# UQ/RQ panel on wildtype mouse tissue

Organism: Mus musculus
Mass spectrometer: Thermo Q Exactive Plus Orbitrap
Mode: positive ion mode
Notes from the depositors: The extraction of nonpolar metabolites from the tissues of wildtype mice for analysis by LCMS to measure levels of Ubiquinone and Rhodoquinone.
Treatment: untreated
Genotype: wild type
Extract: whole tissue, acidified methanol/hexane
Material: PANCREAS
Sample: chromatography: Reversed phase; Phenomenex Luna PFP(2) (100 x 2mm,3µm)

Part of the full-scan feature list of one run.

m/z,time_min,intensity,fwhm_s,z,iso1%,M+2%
805.472,10.49,1.9e4,1,-,-,-
942.485,10.49,1.5e4,10,-,-,-
890.458,10.50,3.3e4,5,-,-,-
939.469,10.50,1.5e4,9,-,-,-
861.556,10.50,2.6e4,5,-,-,-
785.599,10.50,2.3e4,1,-,-,-
911.558,10.50,1.7e4,9,-,-,-
728.536,10.51,2.1e4,8,-,-,-
748.809,10.51,2.7e4,11,1,58,-
747.488,10.51,3.1e4,1,-,-,-
815.658,10.52,4.0e4,3,-,-,-
803.464,10.52,2.6e4,13,-,-,-
856.428,10.52,1.7e4,1,-,-,-
785.609,10.52,2.5e4,1,-,-,-
846.459,10.52,1.5e4,7,-,-,-
820.455,10.53,2.2e4,2,-,-,-
798.533,10.53,1.4e4,2,-,-,-
767.254,10.53,1.7e4,2,-,-,-
749.252,10.53,1.5e4,1,-,-,-
843.665,10.53,2.2e4,19,-,-,-
732.561,10.54,1.6e4,1,-,-,-
804.472,10.54,3.8e4,3,-,-,-
748.311,10.54,2.9e4,5,-,-,-
863.561,10.54,1.5e4,5,-,-,-
747.509,10.55,3.1e4,2,-,-,-
820.444,10.55,2.3e4,2,-,-,-
849.463,10.55,1.9e4,10,-,-,-
829.492,10.55,1.9e4,4,-,-,-
908.534,10.55,1.5e4,5,-,-,-
834.499,10.55,2.1e4,2,-,-,-
833.477,10.55,1.5e4,4,-,-,-
740.743,10.56,1.7e4,3,-,-,-
844.460,10.56,1.9e4,7,-,-,-
906.616,10.56,2.9e4,8,-,-,-
805.484,10.56,2.0e4,10,-,-,-
879.570,10.56,1.4e4,2,-,-,-
828.498,10.56,3.1e4,4,-,-,-
798.533,10.56,1.6e4,6,-,-,-
767.255,10.56,1.6e4,2,-,-,-
702.542,10.56,1.5e4,2,-,-,-
890.451,10.57,2.4e4,1,-,-,-
861.564,10.57,3.3e4,3,-,-,-
808.483,10.57,1.7e4,2,-,-,-
780.561,10.57,1.6e4,3,-,-,-
862.554,10.58,2.8e4,9,-,-,-
833.474,10.58,1.5e4,1,-,-,-
939.467,10.58,1.5e4,2,-,-,-
815.667,10.58,3.6e4,1,-,-,-
757.559,10.58,1.4e4,4,-,-,-
856.495,10.59,1.8e4,5,-,-,-
851.491,10.59,1.7e4,6,-,-,-
797.531,10.59,3.9e4,23,-,-,-
823.459,10.59,1.4e4,2,-,-,-
846.617,10.59,1.4e4,4,-,-,-
907.523,10.59,2.3e4,2,-,-,-
883.526,10.59,2.2e4,34,-,-,-
820.455,10.60,2.4e4,3,-,-,-
828.493,10.60,2.8e4,2,-,-,-
785.604,10.60,2.6e4,7,-,-,-
830.484,10.60,1.9e4,8,-,-,-
878.585,10.60,3.3e4,13,-,-,-
879.577,10.60,1.6e4,4,-,-,-
815.672,10.60,3.3e4,1,-,-,-
721.590,10.60,1.6e4,5,-,-,-
804.470,10.61,4.2e4,10,-,-,-
834.606,10.61,2.0e4,7,-,-,-
907.531,10.61,1.7e4,2,-,-,-
813.694,10.61,3.9e4,1,-,-,-
708.503,10.61,2.6e4,68,-,-,-
890.448,10.61,2.2e4,2,-,-,-
889.565,10.62,1.8e4,2,-,-,-
884.535,10.62,1.5e4,7,-,-,-
678.479,10.62,1.4e4,5,-,-,-
863.559,10.62,1.4e4,5,-,-,-
834.483,10.62,1.9e4,2,-,-,-
877.561,10.62,2.5e4,2,-,-,-
880.498,10.62,2.1e4,11,-,-,-
911.558,10.62,1.6e4,3,-,-,-
907.520,10.63,2.2e4,1,-,-,-
834.501,10.63,2.0e4,7,-,-,-
890.626,10.63,2.6e4,1,-,-,-
785.614,10.63,2.4e4,1,-,-,-
851.490,10.63,1.5e4,5,-,-,-
756.560,10.64,2.7e4,16,-,-,-
820.444,10.64,2.1e4,1,-,-,-
832.474,10.64,2.8e4,12,-,-,-
834.607,10.64,2.0e4,2,-,-,-
806.572,10.64,1.8e4,5,-,-,-
780.562,10.64,1.7e4,7,-,-,-
878.577,10.64,3.4e4,2,1,29,-
814.521,10.64,2.3e4,11,-,-,-
766.769,10.64,2.0e4,9,-,-,-
850.472,10.64,2.7e4,5,-,-,-
633.524,10.64,2.4e4,20,-,-,-
848.449,10.65,2.4e4,2,-,-,-
925.509,10.65,1.5e4,15,-,-,-
889.583,10.66,2.9e4,9,-,-,-
748.246,10.66,2.3e4,1,-,-,-
908.528,10.66,1.4e4,2,-,-,-
825.468,10.66,1.8e4,5,-,-,-
